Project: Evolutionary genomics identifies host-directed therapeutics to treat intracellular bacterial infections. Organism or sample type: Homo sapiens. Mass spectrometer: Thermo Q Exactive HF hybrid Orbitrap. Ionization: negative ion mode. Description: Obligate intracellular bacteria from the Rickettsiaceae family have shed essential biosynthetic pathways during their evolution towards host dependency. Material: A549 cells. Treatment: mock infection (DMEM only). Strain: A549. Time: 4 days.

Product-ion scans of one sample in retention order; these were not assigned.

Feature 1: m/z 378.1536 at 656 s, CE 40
+++ 40-100%:
61.9871, 221.1537, 378.1515
++ 10-40%:
220.1449, 236.1043, 293.1774, 301.7747, 301.8170
+ 0-10%:
139.9426, 193.1599, 223.8631, 305.1253

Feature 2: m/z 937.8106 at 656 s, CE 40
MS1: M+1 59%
+++ 40-100%:
202.0756, 217.1581, 301.7772, 621.9871

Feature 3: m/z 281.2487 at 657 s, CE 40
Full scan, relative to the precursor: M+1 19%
+++ 40-100%:
281.2485
+ 0-10%:
281.1755, 281.3419

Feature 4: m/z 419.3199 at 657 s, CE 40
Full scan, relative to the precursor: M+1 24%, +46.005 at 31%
+++ 40-100%:
59.0125
++ 10-40%:
71.0009, 117.0524, 155.8635, 255.2319, 301.7985

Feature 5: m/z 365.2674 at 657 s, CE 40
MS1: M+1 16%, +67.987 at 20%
+++ 40-100%:
283.2641
++ 10-40%:
59.0126, 297.1536, 365.2670
+ 0-10%:
61.9872, 73.0482, 86.0224, 136.8170, 188.1999, 301.8024

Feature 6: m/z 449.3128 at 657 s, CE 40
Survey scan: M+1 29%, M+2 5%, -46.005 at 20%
+++ 40-100%:
58.0119, 58.7007, 71.4889, 72.5620, 100.2424, 133.6608, 301.7745

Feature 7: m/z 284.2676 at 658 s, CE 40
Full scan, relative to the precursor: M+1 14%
+++ 40-100%:
284.2677
+ 0-10%:
61.9871, 62.8981, 277.0520

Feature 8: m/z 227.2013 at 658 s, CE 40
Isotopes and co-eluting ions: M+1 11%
+++ 40-100%:
227.2014
++ 10-40%:
185.0455
+ 0-10%:
57.0337, 167.0322, 198.0660

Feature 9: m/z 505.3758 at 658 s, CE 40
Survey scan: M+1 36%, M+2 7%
+++ 40-100%:
59.0126
+ 0-10%:
301.7762, 445.3548

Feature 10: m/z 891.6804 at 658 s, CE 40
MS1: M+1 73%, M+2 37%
+++ 40-100%:
699.5613, 741.6185, 831.6617
++ 10-40%:
183.8492, 545.5823, 600.9588, 660.1016

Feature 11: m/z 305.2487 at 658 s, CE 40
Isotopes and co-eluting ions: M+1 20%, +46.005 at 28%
+++ 40-100%:
59.0125, 305.2485
++ 10-40%:
79.9561, 141.0157, 301.7823
+ 0-10%:
54.0394, 84.9038, 141.1738

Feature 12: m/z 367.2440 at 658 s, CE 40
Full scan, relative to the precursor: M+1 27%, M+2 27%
+++ 40-100%:
70.9387, 202.9874, 217.0031, 301.7938

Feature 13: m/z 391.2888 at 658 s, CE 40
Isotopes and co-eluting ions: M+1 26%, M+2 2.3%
+++ 40-100%:
59.0125

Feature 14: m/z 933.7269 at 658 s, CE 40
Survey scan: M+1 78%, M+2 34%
+++ 40-100%:
741.6057
++ 10-40%:
209.1343, 301.8007, 368.0597, 381.0359, 873.7067
+ 0-10%:
153.1345

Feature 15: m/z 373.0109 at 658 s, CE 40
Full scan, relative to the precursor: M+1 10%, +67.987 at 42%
+++ 40-100%:
59.0126, 127.0000, 141.0164
++ 10-40%:
61.9872, 188.8649, 222.8420, 301.7834, 350.2494

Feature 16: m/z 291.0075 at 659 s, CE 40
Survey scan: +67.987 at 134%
+++ 40-100%:
59.0125, 127.0003
++ 10-40%:
61.9872, 79.9561, 141.0161
+ 0-10%:
63.9621, 92.9264, 231.7493

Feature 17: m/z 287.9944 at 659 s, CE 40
+++ 40-100%:
59.0125
+ 0-10%:
61.9871, 68.9235, 108.9340, 158.9384, 203.9719, 227.9739, 267.9726

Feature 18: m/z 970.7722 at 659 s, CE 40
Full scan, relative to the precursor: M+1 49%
+++ 40-100%:
77.0502, 142.0107, 154.9407, 183.8476, 269.0356, 301.7874, 714.2316, 893.7597, 921.7673

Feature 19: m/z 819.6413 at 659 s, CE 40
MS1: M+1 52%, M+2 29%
+++ 40-100%:
627.5221, 759.6219
++ 10-40%:
72.9939, 143.1491, 240.9216, 301.8079, 573.5321

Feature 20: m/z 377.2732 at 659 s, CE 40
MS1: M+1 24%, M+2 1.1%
+++ 40-100%:
79.0895, 193.1420, 301.7863, 309.1735

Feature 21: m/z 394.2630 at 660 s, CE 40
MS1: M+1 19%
+++ 40-100%:
59.0126, 61.9871, 312.1739
++ 10-40%:
179.9192, 257.7735, 301.7991, 326.1892, 372.7594

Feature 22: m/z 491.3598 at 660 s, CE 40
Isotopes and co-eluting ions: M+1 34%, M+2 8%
+++ 40-100%:
53.8900, 113.4953, 157.3888, 239.6007, 301.7751, 301.8113

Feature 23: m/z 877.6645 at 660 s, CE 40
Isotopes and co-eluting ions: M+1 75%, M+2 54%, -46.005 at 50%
+++ 40-100%:
297.9998, 486.5194, 601.1796, 699.5632, 741.6025, 831.6600

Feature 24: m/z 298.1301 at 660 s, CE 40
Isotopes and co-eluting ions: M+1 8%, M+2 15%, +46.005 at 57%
+++ 40-100%:
184.0425
++ 10-40%:
60.9739, 166.0323
+ 0-10%:
61.9872, 139.9411, 183.0106, 184.0154

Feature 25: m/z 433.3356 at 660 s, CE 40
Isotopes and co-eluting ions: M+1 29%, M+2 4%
+++ 40-100%:
59.0125
++ 10-40%:
301.7974
+ 0-10%:
52.8759, 56.8063, 60.1989, 63.4919, 73.4914, 77.6320, 78.8592, 80.7841, 84.1044, 126.1994, 189.4952

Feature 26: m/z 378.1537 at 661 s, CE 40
+++ 40-100%:
61.9870, 378.1528
++ 10-40%:
220.1463, 221.1547, 236.1056, 293.1770, 360.1461
+ 0-10%:
92.9784, 162.1769

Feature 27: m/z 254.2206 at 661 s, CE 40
+++ 40-100%:
254.2206
++ 10-40%:
186.1128
+ 0-10%:
68.2630, 176.2247

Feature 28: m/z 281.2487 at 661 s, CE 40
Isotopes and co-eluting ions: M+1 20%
+++ 40-100%:
281.2484
+ 0-10%:
281.1748

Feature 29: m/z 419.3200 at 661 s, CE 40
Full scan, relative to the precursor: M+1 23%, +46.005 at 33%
+++ 40-100%:
59.0126, 255.2327
++ 10-40%:
126.0902, 301.7978, 327.8617

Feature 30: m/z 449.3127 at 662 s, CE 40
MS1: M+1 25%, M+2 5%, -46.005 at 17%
+++ 40-100%:
52.8268, 71.4290, 92.9899, 95.5309, 113.5120, 212.5789, 236.6760, 322.9268, 351.4868
